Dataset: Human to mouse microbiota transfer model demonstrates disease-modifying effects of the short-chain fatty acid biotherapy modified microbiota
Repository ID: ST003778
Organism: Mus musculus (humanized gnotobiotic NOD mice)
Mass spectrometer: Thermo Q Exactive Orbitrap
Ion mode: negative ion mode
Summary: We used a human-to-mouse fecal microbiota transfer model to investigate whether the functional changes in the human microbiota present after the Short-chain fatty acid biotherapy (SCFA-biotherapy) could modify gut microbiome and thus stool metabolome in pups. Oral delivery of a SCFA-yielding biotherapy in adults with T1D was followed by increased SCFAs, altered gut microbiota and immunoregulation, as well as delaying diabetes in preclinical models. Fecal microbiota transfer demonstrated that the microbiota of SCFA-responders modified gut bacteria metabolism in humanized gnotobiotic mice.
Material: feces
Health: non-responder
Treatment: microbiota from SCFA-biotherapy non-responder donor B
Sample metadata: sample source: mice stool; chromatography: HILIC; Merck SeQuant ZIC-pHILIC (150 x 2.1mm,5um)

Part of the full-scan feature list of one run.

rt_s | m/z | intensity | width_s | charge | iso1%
466 | 610.1473 | 7.9e5 | 15 | - | -
466 | 212.0925 | 5.8e5 | 14 | - | -
466 | 140.0351 | 4.7e5 | 15 | - | -
467 | 282.1100 | 5.4e5 | 7 | - | -
467 | 395.1360 | 5.3e5 | 9 | - | -
467 | 212.9894 | 4.6e5 | 5 | - | -
467 | 343.1976 | 4.1e5 | 5 | - | -
467 | 344.0992 | 3.9e5 | 11 | - | -
468 | 249.0877 | 1.6e6 | 13 | - | -
468 | 579.1339 | 1.4e6 | 15 | - | -
468 | 239.1032 | 7.0e5 | 24 | - | -
468 | 257.0784 | 4.7e5 | 11 | - | -
468 | 386.1446 | 3.4e5 | 12 | - | -
468 | 363.1447 | 6.8e5 | 18 | - | -
468 | 201.0878 | 6.5e5 | 47 | - | -
468 | 158.0457 | 4.6e5 | 12 | - | -
469 | 256.0940 | 1.5e6 | 14 | - | -
469 | 228.0334 | 6.9e5 | 20 | - | -
469 | 351.0906 | 4.1e5 | 15 | - | -
469 | 226.0178 | 3.8e5 | 5 | - | -
470 | 349.0021 | 2.2e6 | 24 | 1 | 18
470 | 211.0721 | 1.4e6 | 28 | - | -
470 | 373.1299 | 6.9e5 | 12 | - | -
470 | 430.1350 | 3.6e5 | 9 | - | -
471 | 251.1031 | 2.3e6 | 30 | - | -
471 | 125.8997 | 1.0e6 | 149 | - | -
471 | 189.0554 | 7.3e5 | 14 | - | -
471 | 207.0771 | 7.1e5 | 14 | - | -
471 | 491.1240 | 6.3e5 | 14 | - | -
471 | 283.2642 | 6.2e5 | 88 | - | -
471 | 305.0699 | 5.1e5 | 9 | - | -
471 | 292.1304 | 4.1e5 | 16 | - | -
471 | 334.0598 | 3.5e5 | 9 | - | -
472 | 129.0556 | 1.7e6 | 18 | - | -
472 | 287.0564 | 5.7e5 | 23 | - | -
472 | 324.0795 | 4.1e5 | 11 | - | -
472 | 213.0596 | 4.1e5 | 6 | - | -
472 | 253.2171 | 3.4e5 | 7 | - | -
472 | 140.0715 | 3.1e5 | 5 | - | -
473 | 173.9973 | 1.1e6 | 20 | - | -
473 | 433.1247 | 6.7e5 | 15 | - | -
473 | 286.1291 | 6.3e5 | 39 | - | -
473 | 187.0378 | 6.2e5 | 9 | - | -
473 | 233.0452 | 5.9e5 | 13 | - | -
473 | 151.0069 | 4.6e5 | 6 | - | -
473 | 269.0968 | 3.6e5 | 5 | - | -
474 | 361.1290 | 1.7e6 | 16 | 1 | 28
474 | 349.1514 | 8.3e5 | 15 | - | -
474 | 203.0355 | 7.0e5 | 12 | - | -
474 | 398.1440 | 3.9e5 | 15 | - | -
474 | 267.0987 | 3.6e5 | 27 | - | -
475 | 253.1078 | 9.5e5 | 12 | - | -
475 | 261.0981 | 6.7e5 | 54 | - | -
475 | 453.1006 | 6.2e5 | 12 | - | -
475 | 184.0436 | 5.0e5 | 15 | - | -
475 | 234.0880 | 4.3e5 | 17 | - | -
475 | 414.1125 | 3.5e5 | 5 | - | -
475 | 296.0775 | 3.3e5 | 12 | - | -
476 | 432.1221 | 2.7e6 | 18 | - | -
476 | 333.1201 | 1.7e6 | 16 | - | -
476 | 210.0882 | 1.5e6 | 25 | - | -
476 | 165.0410 | 1.2e6 | 13 | - | -
476 | 165.0803 | 8.9e5 | 10 | - | -
476 | 165.0280 | 5.2e5 | 8 | - | -
476 | 325.1402 | 4.7e5 | 17 | - | -
476 | 291.0490 | 4.4e5 | 15 | - | -
476 | 126.0559 | 3.8e5 | 9 | - | -
476 | 118.0409 | 3.5e5 | 6 | - | -
477 | 318.1090 | 1.4e6 | 16 | - | -
477 | 329.1826 | 1.0e6 | 25 | - | -
477 | 248.0924 | 4.7e5 | 6 | - | -
477 | 201.0226 | 4.6e5 | 11 | - | -
477 | 372.1292 | 4.3e5 | 68 | - | -
477 | 368.0995 | 3.8e5 | 9 | - | -
477 | 252.1075 | 3.2e5 | 7 | - | -
478 | 183.0296 | 1.6e6 | 14 | - | -
478 | 344.1823 | 3.7e5 | 7 | - | -
478 | 274.0932 | 1.3e6 | 27 | - | -
478 | 163.0397 | 1.3e6 | 13 | - | -
478 | 282.0284 | 4.3e5 | 8 | - | -
478 | 309.0615 | 4.1e5 | 10 | - | -
478 | 170.0457 | 3.7e5 | 12 | - | -
479 | 181.0175 | 1.8e6 | 15 | - | -
479 | 316.0821 | 1.1e6 | 14 | - | -
479 | 332.1213 | 8.6e5 | 15 | - | -
479 | 332.0619 | 4.0e5 | 10 | - | -
480 | 222.0438 | 2.9e6 | 21 | - | -
480 | 262.0859 | 8.5e5 | 11 | - | -
480 | 193.0980 | 4.1e5 | 18 | - | -
481 | 190.0328 | 1.7e6 | 12 | 1 | 22
481 | 238.0352 | 6.9e5 | 13 | - | -
481 | 554.1394 | 6.4e5 | 17 | - | -
481 | 218.0750 | 4.4e5 | 13 | - | -
481 | 207.0508 | 4.0e5 | 14 | - | -
481 | 172.0401 | 3.7e5 | 10 | - | -
481 | 392.0978 | 3.7e5 | 5 | - | -
481 | 204.0872 | 3.4e5 | 7 | - | -
481 | 116.0502 | 3.2e5 | 8 | - | -
481 | 267.1104 | 2.8e5 | 6 | - | -
482 | 190.0738 | 1.0e6 | 14 | - | -
